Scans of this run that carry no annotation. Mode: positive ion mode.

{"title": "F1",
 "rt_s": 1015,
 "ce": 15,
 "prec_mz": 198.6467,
 "msms": [[189.0577,29],[189.0272,100],[185.1046,58],[170.0217,44],[166.0850,83],[151.9818,31],[108.0810,63],[107.1234,54],[107.0849,63],[98.9626,40],[98.0608,31],[82.9652,33]]}

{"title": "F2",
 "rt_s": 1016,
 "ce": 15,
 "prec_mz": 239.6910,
 "msms": [[235.1434,64],[221.1295,53],[210.1590,42],[207.0312,19],[206.1158,19],[188.1535,23],[180.0674,43],[179.0674,19],[168.1083,100],[168.1039,35],[163.1140,41],[154.1250,93],[148.1146,29],[140.0765,27],[139.0617,28],[138.0712,31],[137.0711,19],[136.1110,30],[136.0747,19],[134.0975,40],[110.0981,30],[110.0234,19],[109.0848,77],[109.0634,37],[100.9595,19],[93.0738,26],[91.0560,23],[73.0309,32]]}

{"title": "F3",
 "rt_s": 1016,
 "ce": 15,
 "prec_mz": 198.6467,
 "msms": [[161.1010,54],[132.0881,50],[65.9922,100],[61.4609,50]]}

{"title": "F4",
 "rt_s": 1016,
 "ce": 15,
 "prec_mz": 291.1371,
 "msms": [[291.1348,45],[284.1633,8],[265.1939,15],[234.1114,8],[224.9131,4],[214.0495,6],[195.2078,8],[190.0586,4],[189.0577,8],[185.1172,8],[168.1035,6],[163.1140,5],[163.0497,4],[156.0854,4],[155.0839,3],[149.1071,8],[148.0161,7],[145.1004,5],[135.0930,6],[134.9898,3],[127.0924,9],[126.1143,7],[125.1447,5],[125.1079,100],[121.0648,4],[111.0935,4],[101.0412,5],[92.0493,8]]}

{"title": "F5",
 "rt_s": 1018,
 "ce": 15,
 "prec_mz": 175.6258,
 "msms": [[164.0694,100],[107.0614,66],[106.0741,73]]}

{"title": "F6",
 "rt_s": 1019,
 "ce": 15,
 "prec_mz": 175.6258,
 "msms": [[166.0863,41],[152.0723,68],[147.1003,100],[121.0685,57]]}

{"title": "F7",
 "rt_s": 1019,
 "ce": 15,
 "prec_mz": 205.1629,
 "msms": [[194.0788,18],[180.1368,26],[178.1270,27],[178.1208,19],[178.0854,73],[168.1018,23],[165.0722,36],[164.0738,100],[154.1172,33],[150.0573,18],[149.0577,77],[148.0776,38],[143.1178,20],[136.0764,29],[136.0423,16],[134.1001,47],[133.0987,21],[132.0744,23],[126.0917,37],[121.0612,19],[119.0758,18],[117.1423,17],[109.0299,25],[107.0873,33],[103.0537,20],[96.0467,23],[93.0679,42],[91.0689,22]]}

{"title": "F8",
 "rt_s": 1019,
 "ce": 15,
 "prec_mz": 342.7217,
 "msms": [[329.1447,45],[316.1780,48],[314.6843,32],[314.1913,76],[313.6839,38],[313.1889,68],[304.1663,30],[293.1751,32],[283.1760,44],[279.1662,36],[270.1397,38],[267.1732,37],[267.0161,62],[261.1552,65],[252.1261,94],[244.1662,61],[215.1300,30],[211.0791,100],[204.1062,33],[192.1396,55],[178.0688,90],[169.0644,38],[163.1255,68],[159.0490,30],[140.1075,52],[110.0634,66],[109.1029,55],[109.0548,30]]}

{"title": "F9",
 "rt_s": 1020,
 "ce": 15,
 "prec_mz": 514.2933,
 "msms": [[514.2909,100],[458.3293,4],[457.2144,14],[456.2361,4],[456.2232,18],[455.9352,7],[455.2480,5],[455.2205,64],[455.1440,5],[454.2387,16],[454.2040,5],[428.2309,5],[428.2213,5],[427.2284,9],[307.2018,9],[298.0932,4],[294.2135,5],[289.1908,6],[261.1567,4],[250.1061,4],[221.1697,6],[204.1385,4],[192.1123,7],[188.1435,4],[180.1018,5],[177.1455,5],[164.1093,6],[117.0712,5]]}

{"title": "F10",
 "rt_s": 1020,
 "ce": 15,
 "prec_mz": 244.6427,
 "msms": [[229.0528,24],[225.0415,37],[218.9950,87],[208.0249,53],[207.0363,37],[207.0289,19],[206.1219,29],[200.0683,100],[200.0435,40],[199.1333,67],[193.0909,53],[190.0451,21],[189.0596,42],[188.1171,37],[184.9987,24],[178.8313,19],[177.0181,26],[175.9693,35],[164.9783,29],[160.1295,97],[152.1078,28],[150.0921,23],[107.0844,55],[94.1205,92]]}

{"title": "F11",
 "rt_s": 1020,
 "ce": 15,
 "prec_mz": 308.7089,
 "msms": [[303.1898,35],[278.6932,54],[274.1706,30],[266.2108,29],[249.1627,100],[249.1548,49],[222.1478,48],[206.1401,36],[206.1168,37],[201.8805,48],[187.0963,58],[179.0857,29],[177.1392,54],[176.1357,53],[162.1273,35],[159.0461,36],[149.0604,58],[146.1025,29],[137.1166,29],[132.0728,86],[123.0786,52],[121.0638,32],[107.0877,49],[106.0652,28],[91.0556,32],[79.0168,28],[78.9865,46],[70.0658,68]]}

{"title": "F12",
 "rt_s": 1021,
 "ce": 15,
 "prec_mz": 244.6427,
 "msms": [[224.1309,77],[207.0331,70],[206.1723,82],[192.9750,100],[190.9999,64],[189.1182,32],[185.1013,34],[160.0772,39],[142.0656,52],[133.0996,30],[131.0515,39],[119.0003,89],[106.0768,30],[77.0412,30]]}

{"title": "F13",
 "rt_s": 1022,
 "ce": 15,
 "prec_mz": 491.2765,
 "msms": [[491.2791,45],[434.2073,10],[433.2075,33],[433.1519,3],[432.2038,100],[414.1932,10],[386.1988,4],[364.3499,5],[312.1827,4],[295.1743,3],[294.8034,2],[294.1750,8],[294.1671,14],[278.0858,3],[276.1598,10],[266.1747,4],[248.1637,3],[237.1180,3],[232.2693,3],[220.1331,3],[209.1178,2],[192.1067,2],[191.1071,5],[173.0963,2],[163.1117,5],[149.0952,4],[145.1030,2],[112.0753,4]]}

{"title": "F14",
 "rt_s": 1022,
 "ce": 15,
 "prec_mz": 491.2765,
 "msms": [[491.2780,18],[464.2426,3],[434.2077,3],[433.2064,20],[432.2036,100],[415.1941,2],[414.1938,7],[386.2004,4],[356.9153,2],[313.1944,3],[295.1718,2],[294.1675,10],[276.1574,2],[276.0887,2],[248.1631,7],[248.1292,5],[238.1426,3],[230.1587,4],[205.1393,2],[192.1353,2],[191.1031,3],[163.1118,4],[125.1077,2],[105.0701,4],[96.0817,2],[88.0410,2]]}

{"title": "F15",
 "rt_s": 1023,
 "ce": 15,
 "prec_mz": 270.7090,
 "msms": [[253.1566,34],[253.1517,23],[252.1228,100],[251.1396,28],[241.1583,22],[224.1342,46],[215.1136,22],[215.1055,43],[189.1251,23],[188.1452,58],[180.1061,22],[178.1268,30],[178.1216,24],[178.0911,30],[178.0869,37],[168.1381,21],[168.0969,28],[156.1066,38],[155.0955,34],[149.0586,47],[132.0944,31],[126.0940,31],[121.0635,27],[118.0739,26],[108.0824,22],[105.0725,21],[91.0551,52],[78.9856,32]]}

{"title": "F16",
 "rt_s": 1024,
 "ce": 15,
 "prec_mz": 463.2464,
 "msms": [[463.2429,10],[441.7074,9],[423.7014,8],[417.6748,10],[414.0395,10],[405.1758,25],[404.1742,100],[399.8462,7],[388.1733,7],[377.2720,8],[368.7730,14],[364.2875,6],[362.1641,8],[312.8572,18],[290.1130,7],[281.0491,7],[275.7174,14],[266.1351,8],[211.1288,7],[197.1288,7],[189.0566,6],[166.0782,10],[151.1135,14],[143.1171,8],[135.0828,15],[125.1062,6],[111.0807,18],[105.9931,10]]}

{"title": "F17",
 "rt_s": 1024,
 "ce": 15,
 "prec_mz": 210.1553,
 "msms": [[203.9597,100],[197.1257,74],[186.1441,55],[165.1117,33],[142.0779,38],[94.0737,37]]}

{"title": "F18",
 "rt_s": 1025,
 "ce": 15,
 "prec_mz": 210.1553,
 "msms": [[205.3662,22],[165.5051,16],[164.4290,22],[134.4299,17],[127.5918,32],[117.1401,22],[105.5493,22],[97.0563,18],[89.9073,100]]}

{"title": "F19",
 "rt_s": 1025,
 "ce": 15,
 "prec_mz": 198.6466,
 "msms": [[194.0039,72],[193.1390,61],[169.1053,46],[166.9747,63],[150.0974,58],[124.0858,61],[120.1314,63],[112.0768,48],[109.8950,37],[83.9797,100]]}

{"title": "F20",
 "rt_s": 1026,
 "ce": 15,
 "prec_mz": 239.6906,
 "msms": [[238.1689,23],[211.1464,34],[210.1584,82],[210.1527,100],[206.1196,21],[206.0910,16],[205.0980,22],[200.1857,20],[192.1398,16],[182.1223,14],[180.8528,15],[177.0669,34],[176.1055,27],[168.1041,22],[150.0911,35],[149.0950,24],[149.0817,26],[146.1055,26],[146.0972,32],[136.0779,24],[124.0753,20],[112.0969,39],[112.0732,27],[111.0635,17],[109.0663,17],[109.0397,45],[105.0688,33],[91.0563,19]]}

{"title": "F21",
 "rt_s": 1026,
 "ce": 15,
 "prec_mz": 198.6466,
 "msms": [[182.1511,22],[160.0772,100],[145.0363,26],[126.0951,39],[67.0532,23]]}

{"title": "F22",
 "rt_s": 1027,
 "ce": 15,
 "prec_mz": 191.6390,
 "msms": [[161.0576,77],[141.1104,79],[116.0031,41],[100.8829,100],[99.9809,79],[92.9020,36],[62.0767,90]]}

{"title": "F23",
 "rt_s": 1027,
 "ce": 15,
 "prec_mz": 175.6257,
 "msms": [[166.0384,35],[164.0672,40],[163.1588,34],[160.9799,19],[158.8568,16],[158.0215,20],[153.0561,15],[143.1207,37],[142.0330,100],[140.9106,16],[140.0093,18],[135.8884,16],[122.9926,31],[121.0686,77],[119.1181,17],[116.0270,18],[113.8540,38],[106.9159,58],[98.9726,56],[79.8695,20],[69.0160,34],[68.9254,45],[68.0035,16],[64.0921,39],[59.0712,39]]}

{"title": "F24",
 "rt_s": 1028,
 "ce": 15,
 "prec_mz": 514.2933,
 "msms": [[514.2911,100],[512.1204,15],[457.2167,9],[456.3481,7],[456.2296,33],[456.2146,42],[455.3961,7],[455.2422,21],[455.2200,82],[454.2426,10],[454.2293,13],[439.2341,10],[437.1594,9],[428.2223,13],[413.2512,9],[395.1674,13],[394.1848,15],[352.2657,8],[336.1409,8],[307.2066,7],[288.2069,11],[219.1254,7],[204.1399,8],[193.1046,10],[193.0979,20],[180.1021,7],[165.1042,9],[112.0765,7]]}

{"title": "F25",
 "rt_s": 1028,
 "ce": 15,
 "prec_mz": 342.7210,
 "msms": [[324.1801,16],[313.6858,47],[313.1823,100],[312.1827,32],[289.1868,17],[284.1472,25],[284.1017,42],[282.1044,17],[265.1693,22],[257.1122,17],[253.9194,17],[220.1441,16],[201.0143,17],[193.1289,24],[187.0868,21],[184.1128,24],[169.1186,20],[166.0891,23],[157.0685,22],[151.0633,21],[140.0726,19],[135.0879,35],[134.9930,23],[127.9500,21],[103.0207,19],[93.0594,18],[91.0538,20],[78.9849,20]]}

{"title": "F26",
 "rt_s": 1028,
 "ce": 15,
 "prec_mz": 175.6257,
 "msms": [[167.0904,67],[136.0243,75],[105.0317,100],[103.0217,58],[79.0556,58],[77.0405,65]]}

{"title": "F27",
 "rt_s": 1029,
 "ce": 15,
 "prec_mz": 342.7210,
 "msms": [[314.1437,48],[313.1798,62],[288.1544,29],[286.1026,29],[284.1493,100],[283.1509,31],[261.1626,31],[249.1592,32],[230.1688,40],[230.1564,42],[227.1415,27],[187.1263,42],[187.0434,35],[178.0848,35],[155.0538,34],[152.0708,30],[151.1505,59],[151.0255,31],[145.0320,42],[138.0919,33],[137.0450,33],[134.9973,38],[125.1055,29],[124.0856,28],[112.0783,96],[110.0590,26],[109.0662,25],[95.0761,40]]}

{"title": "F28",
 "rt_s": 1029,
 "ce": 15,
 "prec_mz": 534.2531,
 "msms": [[513.8925,22],[513.5654,25],[499.7709,25],[498.2233,24],[487.1361,22],[476.7065,22],[475.8726,24],[432.9963,23],[418.3467,24],[408.2119,20],[400.0772,47],[397.0757,36],[380.2971,32],[335.2274,35],[333.9840,25],[330.1724,35],[317.2786,27],[306.3303,32],[298.1665,23],[254.8709,28],[220.1308,22],[196.1435,19],[188.0640,22],[166.0917,20],[155.0723,26],[93.0692,24],[76.0576,64],[69.0343,100]]}

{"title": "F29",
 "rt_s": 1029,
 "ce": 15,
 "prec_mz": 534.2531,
 "msms": [[521.2091,42],[514.7292,47],[508.5398,100],[507.3290,42],[475.1962,33],[460.1426,29],[432.1992,49],[419.7232,30],[415.1020,43],[410.8586,29],[407.2214,44],[388.9079,35],[388.6642,44],[353.3289,29],[288.8495,33],[287.7101,92],[273.3099,54],[246.8365,53],[235.2885,87],[220.1308,52],[177.0751,40],[176.1084,35],[172.9087,46],[151.1141,31],[138.0261,65],[126.0942,59],[124.0761,29],[69.0341,61]]}

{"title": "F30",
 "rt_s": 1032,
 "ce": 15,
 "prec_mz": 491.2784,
 "msms": [[491.2775,22],[435.2044,3],[434.2152,3],[434.2076,8],[433.2076,37],[432.2033,100],[414.1935,5],[388.6992,6],[386.1993,8],[337.2138,3],[312.1820,5],[298.0216,3],[294.1679,14],[293.1519,3],[292.1977,3],[277.1617,3],[276.1583,4],[266.1745,7],[248.1626,3],[237.0744,3],[219.1025,3],[191.1107,3],[163.1118,5],[163.0740,3],[152.1071,3],[147.1181,4],[105.0704,4],[99.0447,3]]}

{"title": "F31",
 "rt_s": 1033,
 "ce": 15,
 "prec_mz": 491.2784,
 "msms": [[491.2854,9],[491.2748,20],[446.9518,3],[435.2682,3],[434.2103,9],[433.2065,22],[432.2051,100],[415.1934,4],[414.1936,8],[396.0108,3],[386.2038,4],[386.1952,4],[335.1964,3],[312.1805,6],[294.1695,26],[276.1596,4],[276.0912,5],[266.1759,4],[248.1627,7],[222.1297,2],[209.1190,5],[206.0090,3],[191.1080,10],[174.0984,3],[163.1128,9],[153.1130,4],[152.1079,3],[111.0080,3]]}

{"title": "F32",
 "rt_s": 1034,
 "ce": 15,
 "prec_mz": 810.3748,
 "msms": [[810.3789,19],[810.3628,19],[793.3587,10],[707.3115,8],[689.2972,7],[686.8586,7],[621.2730,19],[603.2581,12],[601.1885,7],[600.0997,8],[562.4643,7],[519.7546,7],[517.2224,8],[478.3338,8],[431.1929,13],[398.6641,7],[390.1039,9],[356.0580,7],[346.1552,19],[345.1598,7],[345.1523,14],[327.1443,9],[241.1053,46],[173.0802,11],[156.0736,18],[155.0703,58],[87.0455,23],[69.0345,100]]}

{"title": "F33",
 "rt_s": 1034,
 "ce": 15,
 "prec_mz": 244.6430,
 "msms": [[235.9582,40],[225.0319,100],[223.0413,46],[215.0339,33],[209.0160,45],[207.0360,32],[207.0301,28],[202.1655,17],[190.9990,35],[175.0509,20],[164.9865,26],[150.0928,39],[149.1190,28],[147.0101,18],[140.9989,41],[129.0377,16],[112.0763,28]]}

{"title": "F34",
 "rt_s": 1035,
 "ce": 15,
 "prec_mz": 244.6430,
 "msms": [[230.0926,52],[212.1113,43],[207.0288,89],[191.0000,44],[164.9882,33],[162.1201,100],[155.0802,43],[152.1098,33],[148.1119,33],[93.0582,31],[91.0543,28],[82.0674,93]]}

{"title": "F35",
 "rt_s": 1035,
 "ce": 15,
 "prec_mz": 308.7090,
 "msms": [[291.1693,26],[279.1722,82],[275.1744,38],[252.1139,74],[251.1364,100],[250.1621,33],[250.1422,26],[249.1578,54],[235.1810,30],[233.1898,19],[222.7732,21],[210.1564,43],[208.1395,23],[207.0706,24],[201.0220,26],[196.1368,32],[193.1360,86],[172.1086,28],[165.1295,22],[162.1293,42],[153.0017,37],[145.0661,21],[134.0990,30],[129.0704,24],[112.0762,56],[96.0442,25],[95.0898,56],[70.0662,18]]}

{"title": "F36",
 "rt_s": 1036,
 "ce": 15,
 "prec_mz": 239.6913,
 "msms": [[235.0847,41],[226.8616,49],[221.1601,29],[211.1606,33],[206.8162,44],[206.0939,51],[200.1054,28],[185.2069,23],[179.0794,44],[176.1061,26],[174.0630,34],[167.0312,23],[166.0865,27],[159.0511,42],[153.1054,25],[151.0903,22],[144.1068,34],[138.0937,100],[138.0558,26],[137.0746,41],[136.1100,46],[126.0756,23],[124.0749,24],[123.9272,28],[112.0723,37],[109.9225,27],[98.0386,22],[68.9760,25]]}

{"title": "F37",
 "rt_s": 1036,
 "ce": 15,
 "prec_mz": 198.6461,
 "msms": [[194.0812,29],[181.8481,34],[163.0162,15],[157.9742,29],[108.9828,100],[88.0405,23]]}

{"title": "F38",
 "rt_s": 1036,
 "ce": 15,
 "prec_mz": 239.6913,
 "msms": [[234.1216,19],[231.1497,11],[224.1277,10],[211.1638,13],[210.1579,100],[203.1509,13],[190.1260,12],[189.0566,17],[186.0921,17],[182.0792,17],[174.0927,13],[163.0505,14],[157.1038,13],[152.1216,13],[151.0846,17],[151.0522,20],[149.0747,15],[139.1004,16],[137.0818,15],[136.0765,24],[135.1019,10],[126.0914,11],[125.1079,16],[125.1006,15],[122.0844,26],[117.1409,45],[112.0783,63],[105.0686,13]]}

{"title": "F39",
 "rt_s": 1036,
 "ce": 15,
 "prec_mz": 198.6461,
 "msms": [[143.1177,48],[126.0904,98],[116.9730,91],[116.1156,55],[115.9641,93],[109.0284,100],[98.9622,57],[92.0581,79]]}

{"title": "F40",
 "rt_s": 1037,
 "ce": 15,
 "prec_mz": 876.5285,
 "msms": [[876.5305,100],[859.5087,17],[819.2993,11],[677.8734,12],[672.2818,18],[572.1010,6],[557.0502,7],[450.0434,7],[447.0502,35],[446.0484,8],[423.0290,8],[411.4937,13],[395.0444,7],[394.0429,11],[392.4005,8],[375.2226,7],[368.0261,9],[341.0510,10],[338.0540,8],[299.1844,8],[290.8879,11],[202.0931,10],[193.0432,7],[177.0419,7],[121.0684,13],[121.0635,8],[105.0699,23],[89.0632,6]]}

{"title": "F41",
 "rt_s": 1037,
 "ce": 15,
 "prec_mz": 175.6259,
 "msms": [[166.0797,48],[165.0153,22],[159.0811,30],[152.0537,58],[147.0877,79],[143.1037,27],[140.8565,28],[139.8484,70],[132.8365,70],[131.0909,73],[128.8787,57],[126.0571,24],[122.0541,31],[121.0660,46],[103.0232,48],[101.9317,34],[101.8579,27],[100.8831,48],[97.9099,39],[95.0856,31],[95.0115,37],[93.9194,100],[74.8820,28],[61.9472,98],[59.0608,36],[57.0848,31],[53.8955,33],[51.0126,51]]}

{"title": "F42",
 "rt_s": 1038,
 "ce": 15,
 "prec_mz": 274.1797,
 "msms": [[253.1291,23],[252.1503,23],[252.1222,100],[251.1360,16],[239.8409,16],[235.1315,15],[230.0631,15],[224.1277,28],[206.1160,33],[199.0421,17],[194.0842,59],[187.1275,32],[180.0822,16],[178.1213,22],[164.1073,17],[164.0700,32],[155.0965,32],[152.1092,26],[149.0871,15],[144.0806,40],[143.1169,35],[143.0881,21],[138.0564,15],[124.0834,20],[122.0708,28],[118.0743,40],[110.0592,20],[79.0560,22]]}

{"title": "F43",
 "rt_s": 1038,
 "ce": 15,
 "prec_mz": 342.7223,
 "msms": [[340.2119,19],[315.6704,26],[313.6901,19],[293.1806,29],[288.1593,23],[287.2091,24],[287.1388,21],[285.1571,30],[284.1096,23],[284.0549,25],[266.0809,21],[234.1113,33],[231.1637,23],[223.0749,21],[219.1171,23],[216.1378,32],[179.0939,21],[155.0826,20],[153.0040,37],[140.1090,26],[136.9906,24],[126.1417,53],[126.0904,19],[122.0928,39],[99.0692,20],[97.1016,64],[78.9863,100],[62.9910,34]]}

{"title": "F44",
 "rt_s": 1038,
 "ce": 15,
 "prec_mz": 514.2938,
 "msms": [[514.2924,100],[463.0461,5],[459.2310,7],[458.2368,9],[457.2190,15],[456.2256,8],[456.2127,7],[455.2222,75],[455.2104,16],[454.2355,27],[428.2303,7],[427.2289,6],[385.1888,9],[345.9203,5],[335.1993,7],[308.2020,5],[308.1902,5],[304.6664,6],[268.1673,4],[266.1248,6],[264.2127,4],[194.1174,6],[193.1003,8],[190.1309,5],[161.1353,7],[153.1126,4],[148.1103,5],[133.0879,5]]}

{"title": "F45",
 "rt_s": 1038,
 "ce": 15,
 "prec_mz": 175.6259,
 "msms": [[143.1195,72],[138.0934,83],[133.0511,76],[122.0588,100],[87.9917,70]]}

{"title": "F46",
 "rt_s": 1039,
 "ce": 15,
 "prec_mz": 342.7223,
 "msms": [[331.2377,67],[328.1187,52],[285.1766,50],[284.1380,70],[267.1018,41],[266.1423,92],[244.1711,51],[241.2330,100],[240.2322,40],[227.1357,57],[219.1580,60],[202.1550,66],[188.0443,65],[180.1022,57],[178.1358,67],[175.1145,49],[167.0709,45],[166.0841,33],[165.0897,35],[153.0056,52],[153.0011,56],[135.0116,67],[110.0948,36],[96.9969,46],[95.0851,43],[94.0694,75],[84.0807,94],[78.9855,39]]}

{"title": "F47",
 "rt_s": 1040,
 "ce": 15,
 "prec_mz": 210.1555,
 "msms": [[191.1136,100],[189.0577,37],[179.1181,39],[176.1462,61],[153.0588,34],[95.0856,37]]}

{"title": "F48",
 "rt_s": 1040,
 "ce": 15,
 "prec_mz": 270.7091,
 "msms": [[266.1754,47],[252.1228,73],[245.1464,40],[234.0415,35],[233.1284,27],[224.1244,47],[223.1439,26],[221.1304,36],[215.1044,100],[199.0421,63],[180.1373,27],[179.1339,73],[178.1257,40],[177.0989,34],[168.1113,29],[149.0667,45],[149.0594,26],[147.0122,35],[145.0977,50],[133.0642,53],[124.0761,47],[122.0600,39],[121.0694,46],[121.0631,53],[120.0805,43],[106.0673,54],[91.0554,32],[78.9866,41]]}

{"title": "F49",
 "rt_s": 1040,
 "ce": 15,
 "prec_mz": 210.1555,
 "msms": [[138.0744,87],[135.8536,60],[113.0812,44],[106.0668,100]]}

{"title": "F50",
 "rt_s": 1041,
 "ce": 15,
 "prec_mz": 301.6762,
 "msms": [[289.1534,37],[288.2909,29],[278.1951,34],[276.0666,35],[275.1895,36],[269.8880,44],[240.2295,58],[221.1279,46],[215.1142,28],[213.0833,31],[208.1351,71],[207.9762,33],[172.1959,59],[168.1059,43],[163.0532,69],[156.0571,36],[154.1138,42],[149.0617,57],[146.0917,40],[144.1622,40],[138.1818,30],[137.1073,35],[137.0432,55],[131.0477,67],[98.0905,30],[79.0835,100],[79.0519,39],[67.0141,29]]}

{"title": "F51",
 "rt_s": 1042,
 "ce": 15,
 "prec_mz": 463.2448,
 "msms": [[463.2441,100],[449.4735,12],[416.3766,12],[413.2706,20],[406.6988,12],[406.1722,17],[405.1926,11],[405.1826,38],[404.1729,100],[404.1633,53],[384.9372,19],[372.1473,13],[350.1400,12],[317.1506,21],[300.8519,12],[267.0915,18],[266.1375,51],[238.1452,29],[203.9377,15],[189.0607,16],[188.0809,22],[180.1061,11],[177.0901,20],[162.1076,16],[153.0924,19],[138.0913,14],[111.0795,16],[81.0686,16]]}

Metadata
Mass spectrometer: Waters SYNAPT G2-S
